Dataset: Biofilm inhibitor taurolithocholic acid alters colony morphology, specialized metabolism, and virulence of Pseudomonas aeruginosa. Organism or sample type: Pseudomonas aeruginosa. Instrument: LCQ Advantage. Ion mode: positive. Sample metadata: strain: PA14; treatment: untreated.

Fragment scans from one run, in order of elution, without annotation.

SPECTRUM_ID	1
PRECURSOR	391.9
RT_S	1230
112.6 (0.044)
148.9 (0.924)
166.6 (0.424)
180.6 (0.037)
258.9 (0.024)
260.3 (0.365)
278.6 (1.000)
279.6 (0.034)

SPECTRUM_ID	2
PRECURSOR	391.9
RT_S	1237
112.6 (0.029)
148.9 (1.000)
150.0 (0.030)
162.9 (0.039)
166.7 (0.569)
180.7 (0.056)
259.2 (0.026)
260.4 (0.257)
278.0 (0.069)
278.7 (0.779)
279.6 (0.035)

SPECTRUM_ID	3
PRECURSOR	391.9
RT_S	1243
112.7 (0.051)
148.9 (0.987)
162.9 (0.032)
166.7 (0.475)
180.6 (0.029)
259.3 (0.056)
260.4 (0.302)
277.9 (0.032)
278.7 (1.000)
279.8 (0.037)

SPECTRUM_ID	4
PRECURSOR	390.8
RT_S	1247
112.5 (0.029)
148.9 (1.000)
162.9 (0.032)
165.9 (0.021)
166.7 (0.505)
180.7 (0.054)
260.4 (0.198)
277.9 (0.075)
278.7 (0.654)

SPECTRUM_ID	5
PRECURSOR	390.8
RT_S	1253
112.6 (0.045)
148.2 (0.022)
148.9 (1.000)
162.8 (0.048)
166.7 (0.569)
180.7 (0.052)
259.9 (0.039)
260.5 (0.131)
277.9 (0.027)
278.7 (0.670)

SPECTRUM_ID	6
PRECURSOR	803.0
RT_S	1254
413.0 (1.000)
579.9 (0.138)
647.5 (0.080)
721.7 (0.106)
756.9 (0.157)
784.5 (0.108)
803.1 (0.035)

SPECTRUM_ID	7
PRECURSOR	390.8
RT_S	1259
112.6 (0.046)
148.9 (1.000)
163.0 (0.034)
166.7 (0.530)
180.6 (0.024)
260.5 (0.139)
277.8 (0.023)
278.6 (0.631)

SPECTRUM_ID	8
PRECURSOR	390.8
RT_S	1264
112.6 (0.028)
148.9 (1.000)
163.0 (0.037)
166.7 (0.599)
180.5 (0.031)
259.6 (0.039)
260.4 (0.209)
278.6 (0.800)

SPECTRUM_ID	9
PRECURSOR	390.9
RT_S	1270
112.2 (0.020)
148.9 (1.000)
162.9 (0.048)
166.7 (0.462)
180.5 (0.030)
260.4 (0.136)
278.6 (0.808)

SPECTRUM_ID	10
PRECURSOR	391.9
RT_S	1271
112.5 (0.062)
148.9 (0.880)
149.9 (0.024)
163.0 (0.022)
166.7 (0.460)
167.6 (0.023)
180.5 (0.056)
259.3 (0.026)
260.3 (0.323)
278.6 (1.000)
279.8 (0.031)

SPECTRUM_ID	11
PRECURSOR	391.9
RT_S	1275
112.6 (0.038)
148.9 (1.000)
163.0 (0.068)
166.7 (0.490)
180.6 (0.049)
259.9 (0.073)
260.5 (0.254)
277.7 (0.024)
278.7 (1.000)

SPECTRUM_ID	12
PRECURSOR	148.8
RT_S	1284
72.8 (0.064)
102.4 (0.033)
104.7 (0.092)
113.9 (0.044)
116.6 (1.000)
130.6 (0.025)
134.6 (0.388)
148.8 (0.904)

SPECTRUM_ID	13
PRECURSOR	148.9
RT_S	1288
72.7 (0.081)
105.0 (0.100)
116.5 (0.880)
130.4 (0.031)
134.3 (0.559)
148.8 (1.000)

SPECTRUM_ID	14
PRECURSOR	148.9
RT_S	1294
72.8 (0.056)
84.5 (0.068)
92.9 (0.051)
116.5 (0.716)
131.0 (0.026)
134.5 (0.284)
148.9 (1.000)

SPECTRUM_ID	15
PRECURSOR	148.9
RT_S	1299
73.1 (0.083)
106.9 (0.022)
116.6 (1.000)
129.5 (0.112)
133.9 (0.106)
134.6 (0.096)
135.6 (0.028)
136.3 (0.022)
148.9 (0.934)

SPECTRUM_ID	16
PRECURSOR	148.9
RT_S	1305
84.6 (0.051)
85.7 (0.059)
89.7 (0.029)
97.4 (0.070)
104.9 (0.054)
115.6 (0.156)
116.6 (1.000)
121.0 (0.058)
129.9 (0.076)
130.6 (0.024)
133.4 (0.095)
134.6 (0.306)
148.9 (0.953)

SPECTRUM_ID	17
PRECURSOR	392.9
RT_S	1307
148.9 (0.878)
149.9 (0.469)
150.8 (0.061)
166.7 (0.410)
167.7 (0.151)
168.8 (0.052)
180.5 (0.043)
257.3 (0.042)
260.4 (0.248)
261.5 (0.289)
262.5 (0.037)
278.7 (0.552)
279.8 (1.000)
280.8 (0.057)

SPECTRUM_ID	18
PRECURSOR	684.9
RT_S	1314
224.6 (0.094)
280.9 (0.138)
298.6 (0.140)
312.5 (0.103)
358.3 (0.679)
383.0 (0.089)
402.7 (0.101)
428.8 (1.000)
429.8 (0.119)
460.6 (0.110)
489.4 (0.128)
523.0 (0.068)
618.9 (0.119)
653.2 (0.084)

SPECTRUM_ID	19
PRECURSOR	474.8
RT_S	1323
334.4 (0.782)
348.5 (0.320)
350.0 (0.198)
351.1 (0.281)
352.2 (0.936)
362.7 (0.330)
364.6 (0.273)
366.2 (0.902)
377.4 (0.133)
380.3 (1.000)
393.6 (0.170)
394.5 (0.646)
411.5 (0.181)
418.1 (0.144)

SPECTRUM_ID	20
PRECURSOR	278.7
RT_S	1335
148.9 (1.000)
165.1 (0.024)
166.5 (0.049)
180.9 (0.031)
202.8 (0.041)
204.5 (0.872)
217.9 (0.033)
223.0 (0.060)
260.7 (0.048)
262.8 (0.020)

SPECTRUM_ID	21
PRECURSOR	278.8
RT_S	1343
148.8 (0.880)
149.4 (0.069)
166.6 (0.175)
177.7 (0.044)
201.4 (0.029)
203.5 (0.110)
204.5 (1.000)
221.5 (0.052)
222.8 (0.070)
278.9 (0.042)

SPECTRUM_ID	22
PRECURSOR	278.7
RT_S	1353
98.6 (0.075)
148.9 (0.585)
162.6 (0.029)
166.7 (0.136)
203.9 (0.199)
204.5 (1.000)
222.7 (0.066)
235.9 (0.040)
250.9 (0.033)

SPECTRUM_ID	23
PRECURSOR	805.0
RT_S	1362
300.4 (0.137)
413.0 (1.000)
414.0 (0.866)
440.8 (0.053)
655.8 (0.021)

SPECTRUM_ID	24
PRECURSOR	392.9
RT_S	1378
112.6 (0.030)
148.9 (0.884)
149.9 (0.490)
150.8 (0.047)
166.7 (0.497)
167.7 (0.197)
180.5 (0.029)
181.9 (0.039)
260.5 (0.342)
261.5 (0.274)
278.7 (0.318)
279.7 (1.000)
280.7 (0.106)
393.1 (0.045)

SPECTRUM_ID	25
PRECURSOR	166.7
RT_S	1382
70.8 (0.086)
106.6 (0.156)
119.3 (0.193)
133.4 (0.076)
134.6 (0.870)
148.7 (1.000)
149.6 (0.039)
151.6 (0.113)
152.6 (0.040)
154.7 (0.062)
166.9 (0.234)

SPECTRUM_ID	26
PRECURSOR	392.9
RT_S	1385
148.9 (0.750)
150.0 (0.409)
150.9 (0.042)
162.9 (0.057)
164.0 (0.041)
166.7 (0.560)
167.7 (0.124)
180.7 (0.042)
260.4 (0.090)
261.4 (0.348)
277.7 (0.048)
278.6 (0.381)
279.7 (1.000)
280.7 (0.047)

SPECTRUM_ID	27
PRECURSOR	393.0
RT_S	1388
148.9 (0.756)
149.9 (0.489)
151.0 (0.045)
162.6 (0.032)
166.7 (0.493)
167.7 (0.297)
168.7 (0.039)
181.8 (0.028)
260.5 (0.279)
261.5 (0.364)
278.6 (0.426)
279.6 (1.000)
280.7 (0.112)
344.8 (0.031)

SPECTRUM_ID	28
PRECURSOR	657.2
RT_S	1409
386.4 (0.401)
444.0 (0.321)
474.9 (0.741)
491.5 (0.347)
552.1 (0.188)
582.0 (0.684)
607.9 (1.000)

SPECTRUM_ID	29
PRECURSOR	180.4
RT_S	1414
80.8 (0.058)
104.8 (0.257)
122.7 (0.139)
135.9 (0.045)
144.8 (0.104)
162.6 (1.000)

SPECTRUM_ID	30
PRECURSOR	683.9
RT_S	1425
220.9 (0.221)
283.5 (0.167)
284.8 (0.123)
298.7 (0.078)
354.8 (0.115)
356.3 (0.126)
358.4 (0.384)
386.6 (0.116)
428.7 (1.000)
460.6 (0.071)
517.0 (0.054)
550.9 (0.123)
562.9 (0.095)
639.0 (0.093)

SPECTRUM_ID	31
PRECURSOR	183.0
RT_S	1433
126.7 (0.136)
133.0 (0.022)
153.4 (0.025)
154.7 (1.000)
182.8 (0.110)

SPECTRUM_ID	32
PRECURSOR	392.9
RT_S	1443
112.5 (0.092)
148.9 (1.000)
149.9 (0.623)
163.0 (0.079)
166.6 (0.417)
167.7 (0.462)
180.7 (0.096)
259.4 (0.079)
260.5 (0.561)
261.4 (0.459)
278.1 (0.130)
278.8 (0.579)
279.7 (0.870)
280.6 (0.073)

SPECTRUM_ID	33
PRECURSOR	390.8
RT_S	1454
148.3 (0.024)
148.9 (1.000)
163.0 (0.039)
166.7 (0.446)
180.6 (0.044)
258.9 (0.022)
260.3 (0.174)
278.6 (0.628)

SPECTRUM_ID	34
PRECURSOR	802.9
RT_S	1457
412.7 (0.566)
505.8 (0.742)
587.6 (1.000)
783.7 (0.104)

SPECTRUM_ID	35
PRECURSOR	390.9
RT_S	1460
112.7 (0.054)
148.9 (1.000)
162.7 (0.046)
166.7 (0.588)
180.4 (0.056)
259.7 (0.064)
260.5 (0.109)
278.0 (0.065)
278.7 (0.754)

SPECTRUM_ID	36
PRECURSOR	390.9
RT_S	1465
112.6 (0.034)
148.9 (1.000)
162.9 (0.031)
166.7 (0.473)
180.6 (0.046)
259.8 (0.048)
260.4 (0.098)
278.6 (0.531)

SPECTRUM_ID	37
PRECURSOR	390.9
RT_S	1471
112.6 (0.046)
148.9 (1.000)
163.0 (0.029)
166.7 (0.510)
180.5 (0.048)
259.5 (0.026)
260.5 (0.101)
278.6 (0.694)

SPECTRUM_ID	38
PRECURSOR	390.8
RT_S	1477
111.9 (0.023)
148.9 (1.000)
162.9 (0.032)
165.9 (0.036)
166.7 (0.476)
180.6 (0.056)
260.5 (0.152)
277.4 (0.020)
278.6 (0.754)

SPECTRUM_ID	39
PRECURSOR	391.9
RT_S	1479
112.6 (0.056)
148.9 (0.980)
163.0 (0.022)
166.7 (0.440)
180.7 (0.046)
259.3 (0.050)
260.4 (0.386)
277.7 (0.026)
278.7 (1.000)
279.8 (0.027)

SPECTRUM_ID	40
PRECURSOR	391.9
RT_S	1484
112.5 (0.024)
148.9 (1.000)
162.9 (0.042)
166.7 (0.516)
180.7 (0.052)
260.3 (0.447)
277.9 (0.071)
278.7 (0.813)
279.7 (0.030)

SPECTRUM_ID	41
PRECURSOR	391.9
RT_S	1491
112.0 (0.027)
112.7 (0.038)
148.9 (1.000)
150.0 (0.052)
162.8 (0.020)
166.7 (0.457)
180.6 (0.032)
259.9 (0.069)
260.5 (0.242)
278.0 (0.062)
278.7 (0.998)
279.7 (0.027)

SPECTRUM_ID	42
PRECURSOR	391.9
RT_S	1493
112.6 (0.043)
148.9 (1.000)
162.9 (0.022)
166.7 (0.421)
180.8 (0.050)
259.9 (0.122)
260.6 (0.169)
278.6 (0.828)
279.7 (0.042)

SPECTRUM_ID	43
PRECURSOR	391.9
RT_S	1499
112.5 (0.032)
148.3 (0.033)
148.9 (0.969)
149.9 (0.032)
162.9 (0.028)
166.7 (0.486)
180.7 (0.026)
260.0 (0.129)
260.6 (0.219)
277.9 (0.035)
278.7 (1.000)

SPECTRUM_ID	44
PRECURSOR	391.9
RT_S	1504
112.6 (0.055)
148.9 (1.000)
149.8 (0.020)
163.0 (0.037)
166.0 (0.026)
166.7 (0.495)
180.7 (0.038)
259.0 (0.044)
259.9 (0.071)
260.5 (0.262)
277.8 (0.051)
278.7 (0.985)
279.8 (0.021)

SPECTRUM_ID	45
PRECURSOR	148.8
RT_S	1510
101.7 (0.051)
106.8 (0.076)
116.4 (0.892)
120.5 (0.077)
129.9 (0.103)
134.5 (0.074)
147.1 (0.018)
148.9 (1.000)

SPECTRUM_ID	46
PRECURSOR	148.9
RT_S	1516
101.4 (0.047)
116.6 (1.000)
130.6 (0.024)
134.5 (0.284)
148.7 (0.743)

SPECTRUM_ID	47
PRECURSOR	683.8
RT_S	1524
256.4 (0.038)
267.1 (0.050)
294.8 (0.190)
298.5 (0.067)
354.8 (0.053)
356.5 (0.086)
357.5 (0.043)
358.6 (0.931)
372.4 (0.161)
428.8 (1.000)
444.6 (0.077)
460.4 (0.072)
582.2 (0.064)
683.6 (0.149)

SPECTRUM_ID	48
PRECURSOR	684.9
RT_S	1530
284.7 (0.031)
298.5 (0.058)
299.5 (0.026)
354.8 (0.113)
356.0 (0.022)
357.2 (0.050)
358.4 (0.194)
359.3 (0.099)
372.4 (0.105)
387.4 (0.023)
428.1 (0.043)
428.8 (1.000)
429.8 (0.173)
460.3 (0.074)

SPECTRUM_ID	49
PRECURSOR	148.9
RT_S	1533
70.3 (0.048)
106.6 (0.033)
115.3 (0.087)
116.5 (1.000)
120.7 (0.072)
129.9 (0.086)
134.3 (0.137)
138.4 (0.061)
148.8 (0.566)

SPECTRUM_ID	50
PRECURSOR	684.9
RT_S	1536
209.0 (0.024)
354.8 (0.099)
356.1 (0.023)
358.2 (0.227)
359.3 (0.106)
372.5 (0.065)
386.4 (0.028)
428.7 (1.000)
429.8 (0.229)
444.6 (0.035)
459.6 (0.024)
460.3 (0.069)
461.2 (0.042)
684.9 (0.049)

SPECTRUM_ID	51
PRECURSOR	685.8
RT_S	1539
239.5 (0.053)
316.5 (0.086)
340.9 (0.066)
354.7 (0.127)
358.5 (0.281)
359.5 (0.284)
360.5 (0.174)
374.0 (0.144)
386.4 (0.076)
428.9 (0.646)
429.7 (1.000)
430.7 (0.212)
460.9 (0.087)
686.2 (0.051)

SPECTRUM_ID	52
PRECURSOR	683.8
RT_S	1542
238.4 (0.026)
284.8 (0.037)
341.0 (0.047)
341.9 (0.033)
354.8 (0.145)
357.7 (0.027)
358.4 (0.514)
372.6 (0.074)
403.9 (0.043)
428.7 (1.000)
460.6 (0.091)
604.0 (0.034)
663.3 (0.036)
683.6 (0.030)

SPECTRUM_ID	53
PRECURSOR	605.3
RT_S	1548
306.4 (0.076)
313.6 (0.104)
361.9 (0.063)
362.7 (0.037)
369.4 (0.158)
425.6 (0.417)
436.9 (0.082)
482.9 (0.065)
493.1 (1.000)
514.2 (0.043)
549.1 (0.995)
549.7 (0.123)
595.0 (0.645)
595.9 (0.072)

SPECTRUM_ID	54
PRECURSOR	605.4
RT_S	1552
278.5 (0.043)
313.7 (0.048)
362.6 (0.053)
369.6 (0.097)
383.9 (0.031)
418.4 (0.062)
425.7 (0.413)
428.1 (0.029)
437.0 (0.061)
482.9 (0.028)
493.1 (0.745)
549.3 (1.000)
595.0 (0.487)
596.0 (0.095)

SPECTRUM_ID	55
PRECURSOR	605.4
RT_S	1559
354.2 (0.055)
362.3 (0.056)
369.6 (0.108)
410.2 (0.073)
418.3 (0.067)
425.6 (0.604)
426.2 (0.061)
437.0 (0.048)
482.7 (0.097)
493.1 (0.644)
549.2 (1.000)
595.0 (0.508)
595.7 (0.078)
605.2 (0.091)

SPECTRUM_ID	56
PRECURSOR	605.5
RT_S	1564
306.6 (0.039)
313.5 (0.069)
369.6 (0.106)
370.5 (0.028)
410.1 (0.059)
425.8 (0.281)
431.1 (0.029)
437.2 (0.033)
493.1 (0.583)
549.2 (1.000)
595.0 (0.334)
596.0 (0.066)
605.2 (0.027)

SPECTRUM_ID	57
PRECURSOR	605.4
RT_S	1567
354.0 (0.038)
361.6 (0.029)
369.7 (0.109)
410.3 (0.029)
425.0 (0.033)
425.7 (0.382)
437.1 (0.051)
439.9 (0.036)
482.8 (0.055)
493.1 (0.793)
514.3 (0.039)
549.2 (1.000)
595.0 (0.521)
596.0 (0.095)

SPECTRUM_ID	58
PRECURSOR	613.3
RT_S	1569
208.1 (0.441)
257.4 (0.284)
306.4 (0.422)
321.4 (0.333)
377.2 (0.811)
398.7 (0.323)
419.8 (0.289)
462.9 (1.000)
498.6 (0.466)
528.1 (0.689)
556.4 (0.380)
574.6 (0.278)
575.2 (0.472)
608.3 (0.287)

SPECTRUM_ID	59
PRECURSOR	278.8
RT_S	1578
112.5 (0.124)
148.8 (0.849)
166.6 (1.000)
204.5 (0.808)
222.6 (0.081)
259.7 (0.105)
260.7 (0.115)
278.7 (0.396)

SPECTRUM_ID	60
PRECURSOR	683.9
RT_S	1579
268.7 (0.035)
284.7 (0.069)
298.6 (0.057)
340.7 (0.064)
342.2 (0.028)
354.7 (0.144)
356.9 (0.027)
358.4 (0.557)
372.5 (0.177)
386.3 (0.031)
428.7 (1.000)
444.6 (0.036)
446.1 (0.024)
460.4 (0.092)

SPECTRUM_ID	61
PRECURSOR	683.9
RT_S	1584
238.4 (0.031)
280.6 (0.025)
324.9 (0.033)
340.7 (0.038)
354.8 (0.119)
356.5 (0.033)
357.6 (0.145)
358.5 (0.506)
371.7 (0.024)
372.5 (0.195)
428.1 (0.052)
428.8 (1.000)
460.4 (0.108)
488.6 (0.026)

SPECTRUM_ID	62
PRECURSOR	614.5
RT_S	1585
253.1 (0.351)
319.9 (0.431)
321.2 (0.356)
386.7 (0.324)
427.3 (0.635)
434.3 (0.736)
456.7 (0.475)
476.6 (0.654)
498.6 (0.363)
557.9 (0.843)
568.9 (1.000)
574.9 (0.264)
575.9 (0.617)
610.8 (0.303)

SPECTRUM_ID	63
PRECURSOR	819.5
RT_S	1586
285.8 (0.520)
407.7 (1.000)
490.7 (0.170)
561.3 (0.563)
575.0 (0.178)
638.3 (0.912)
724.8 (0.230)
751.2 (0.241)
761.0 (0.226)
772.7 (0.261)
783.9 (0.183)
798.7 (0.056)
802.1 (0.326)
819.2 (0.967)

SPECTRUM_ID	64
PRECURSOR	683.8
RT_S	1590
238.6 (0.023)
268.9 (0.035)
284.7 (0.022)
298.6 (0.043)
325.0 (0.024)
354.7 (0.136)
358.4 (0.558)
370.9 (0.023)
372.5 (0.159)
386.4 (0.033)
428.7 (1.000)
460.2 (0.060)

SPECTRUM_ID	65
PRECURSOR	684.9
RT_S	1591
284.8 (0.029)
298.6 (0.039)
354.8 (0.103)
355.9 (0.027)
357.9 (0.045)
358.5 (0.184)
359.5 (0.100)
372.5 (0.065)
386.6 (0.042)
428.8 (1.000)
429.8 (0.176)
444.8 (0.030)
460.3 (0.070)
461.5 (0.027)

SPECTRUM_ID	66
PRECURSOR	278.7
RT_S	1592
148.9 (0.480)
166.6 (0.423)
192.8 (0.187)
204.5 (1.000)
251.2 (0.109)
261.9 (0.087)
278.7 (0.044)

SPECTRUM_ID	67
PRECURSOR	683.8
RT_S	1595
266.9 (0.024)
268.7 (0.044)
284.6 (0.035)
298.5 (0.039)
342.4 (0.026)
354.8 (0.136)
356.7 (0.027)
357.7 (0.034)
358.5 (0.473)
372.4 (0.108)
386.3 (0.041)
428.7 (1.000)
444.7 (0.026)
460.0 (0.036)

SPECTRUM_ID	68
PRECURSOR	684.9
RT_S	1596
284.6 (0.048)
298.6 (0.035)
354.9 (0.122)
358.4 (0.365)
359.5 (0.087)
372.5 (0.055)
373.5 (0.038)
386.5 (0.029)
428.8 (1.000)
429.8 (0.218)
459.7 (0.028)
460.4 (0.027)
461.3 (0.020)
650.4 (0.021)

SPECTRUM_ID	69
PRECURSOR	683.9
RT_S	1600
284.6 (0.042)
325.0 (0.024)
340.9 (0.034)
354.9 (0.119)
356.6 (0.043)
357.7 (0.022)
358.5 (0.493)
370.8 (0.022)
372.5 (0.151)
386.4 (0.036)
428.7 (1.000)
444.5 (0.027)
460.3 (0.111)

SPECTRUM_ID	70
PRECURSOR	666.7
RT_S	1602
432.7 (0.353)
545.3 (1.000)
594.4 (0.249)

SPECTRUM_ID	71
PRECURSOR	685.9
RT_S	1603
284.7 (0.076)
354.8 (0.105)
355.8 (0.096)
358.4 (0.228)
359.4 (0.165)
360.5 (0.092)
373.1 (0.067)
428.8 (0.871)
429.8 (1.000)
430.8 (0.262)
445.7 (0.035)
459.7 (0.034)
460.6 (0.076)
461.4 (0.094)

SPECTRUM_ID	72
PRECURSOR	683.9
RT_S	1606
284.7 (0.035)
298.3 (0.044)
324.9 (0.024)
340.8 (0.036)
354.8 (0.128)
356.5 (0.025)
357.8 (0.094)
358.5 (0.349)
372.4 (0.165)
386.5 (0.048)
428.7 (1.000)
444.7 (0.020)
460.3 (0.064)

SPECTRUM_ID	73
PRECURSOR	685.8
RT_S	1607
354.8 (0.081)
355.8 (0.145)
357.3 (0.042)
358.4 (0.233)
359.4 (0.223)
360.4 (0.076)
372.4 (0.061)
373.5 (0.073)
428.8 (0.548)
429.8 (1.000)
430.8 (0.179)
445.5 (0.048)
460.2 (0.075)
461.4 (0.059)

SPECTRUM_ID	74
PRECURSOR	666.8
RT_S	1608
494.4 (0.614)
667.1 (1.000)

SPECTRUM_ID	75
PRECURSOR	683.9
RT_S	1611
238.5 (0.023)
268.8 (0.022)
284.6 (0.028)
298.6 (0.040)
340.7 (0.026)
354.9 (0.104)
356.3 (0.024)
357.6 (0.046)
358.4 (0.546)
370.9 (0.021)
372.6 (0.108)
428.7 (1.000)
460.4 (0.073)
488.7 (0.021)

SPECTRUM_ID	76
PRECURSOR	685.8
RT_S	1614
354.9 (0.089)
355.9 (0.092)
358.4 (0.365)
359.5 (0.195)
360.4 (0.087)
372.6 (0.071)
373.8 (0.063)
386.8 (0.038)
389.8 (0.041)
428.8 (0.550)
429.8 (1.000)
430.8 (0.271)
460.8 (0.067)
461.6 (0.074)

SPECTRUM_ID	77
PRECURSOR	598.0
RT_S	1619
249.7 (0.242)
298.8 (0.336)
305.6 (0.554)
320.9 (0.190)
354.4 (0.419)
361.2 (0.273)
362.0 (0.394)
401.8 (0.157)
417.8 (0.755)
481.1 (0.127)
485.0 (0.538)
497.2 (0.144)
540.9 (1.000)
541.6 (0.261)

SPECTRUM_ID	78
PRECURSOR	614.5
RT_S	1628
208.5 (0.261)
260.6 (0.245)
265.7 (0.421)
322.0 (0.348)
378.6 (0.286)
391.2 (0.253)
462.3 (0.235)
463.7 (0.405)
498.6 (0.396)
501.6 (0.239)
569.0 (1.000)
575.4 (0.330)
610.7 (0.379)
611.8 (0.300)

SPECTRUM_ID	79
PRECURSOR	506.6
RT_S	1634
199.3 (0.317)
256.6 (0.210)
366.5 (0.152)
388.8 (0.112)
394.7 (0.308)
425.9 (0.552)
432.5 (0.297)
442.1 (0.229)
449.0 (1.000)
460.2 (0.174)
479.2 (0.475)
488.1 (0.294)
489.0 (0.327)

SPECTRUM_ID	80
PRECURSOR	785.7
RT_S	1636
306.8 (0.262)
600.1 (1.000)
767.4 (0.159)
785.7 (0.064)

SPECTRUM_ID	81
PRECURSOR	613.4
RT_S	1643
265.1 (0.285)
320.9 (0.184)
372.5 (0.198)
377.2 (0.243)
388.4 (0.201)
417.8 (0.201)
461.9 (0.231)
462.8 (0.353)
468.4 (0.249)
498.7 (1.000)
500.5 (0.211)
567.2 (0.155)
579.5 (0.261)
589.5 (0.417)

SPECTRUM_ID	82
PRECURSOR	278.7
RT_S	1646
148.8 (1.000)
166.6 (0.865)
202.8 (0.256)
203.7 (0.505)
204.6 (0.569)
220.7 (0.202)
222.6 (0.131)
228.8 (0.403)

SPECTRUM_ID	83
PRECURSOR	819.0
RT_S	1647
354.4 (0.156)
403.6 (0.086)
474.3 (0.083)
478.1 (0.170)
615.0 (0.192)
656.6 (0.097)
672.0 (0.547)
772.2 (0.180)
790.0 (0.126)
801.2 (0.050)
818.9 (1.000)

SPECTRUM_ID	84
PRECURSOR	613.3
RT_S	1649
319.2 (0.138)
321.0 (0.638)
355.7 (0.132)
375.5 (0.158)
386.0 (0.176)
417.4 (0.509)
433.1 (0.595)
467.2 (0.149)
475.8 (0.197)
498.1 (0.143)
548.9 (0.187)
575.0 (1.000)
597.6 (0.162)
598.5 (0.163)

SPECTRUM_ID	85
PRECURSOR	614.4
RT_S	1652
193.6 (0.226)
194.5 (0.329)
265.8 (0.504)
386.8 (0.332)
420.3 (0.317)
431.8 (0.246)
456.8 (0.256)
463.8 (0.276)
512.6 (0.300)
568.9 (1.000)
575.2 (0.299)
593.2 (0.298)
596.8 (0.325)
611.8 (0.282)

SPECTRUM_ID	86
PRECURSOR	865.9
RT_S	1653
334.6 (0.101)
348.8 (0.060)
352.2 (0.107)
366.3 (0.099)
475.0 (0.789)
475.9 (0.239)
489.2 (0.063)
490.5 (0.078)
492.0 (0.233)
492.7 (0.336)
504.3 (0.099)
505.5 (0.167)
506.4 (1.000)
507.5 (0.195)

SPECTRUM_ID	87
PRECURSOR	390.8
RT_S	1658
112.5 (0.044)
148.9 (1.000)
162.8 (0.045)
166.7 (0.521)
180.6 (0.046)
260.3 (0.173)
278.7 (0.767)

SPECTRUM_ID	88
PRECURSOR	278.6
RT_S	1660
112.4 (0.062)
148.8 (1.000)
162.9 (0.044)
166.6 (0.933)
204.4 (0.266)
260.5 (0.092)

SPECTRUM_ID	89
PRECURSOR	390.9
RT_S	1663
112.7 (0.038)
148.9 (1.000)
163.0 (0.037)
166.1 (0.029)
166.7 (0.470)
180.5 (0.033)
260.4 (0.200)
278.7 (0.712)

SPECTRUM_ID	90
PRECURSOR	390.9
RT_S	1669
112.7 (0.026)
148.9 (1.000)
163.0 (0.025)
166.7 (0.529)
180.5 (0.025)
259.5 (0.025)
260.4 (0.199)
278.6 (0.739)

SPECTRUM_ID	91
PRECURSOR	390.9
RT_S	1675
112.5 (0.032)
148.9 (1.000)
165.8 (0.036)
166.7 (0.512)
180.7 (0.040)
260.4 (0.190)
277.8 (0.031)
278.7 (0.729)
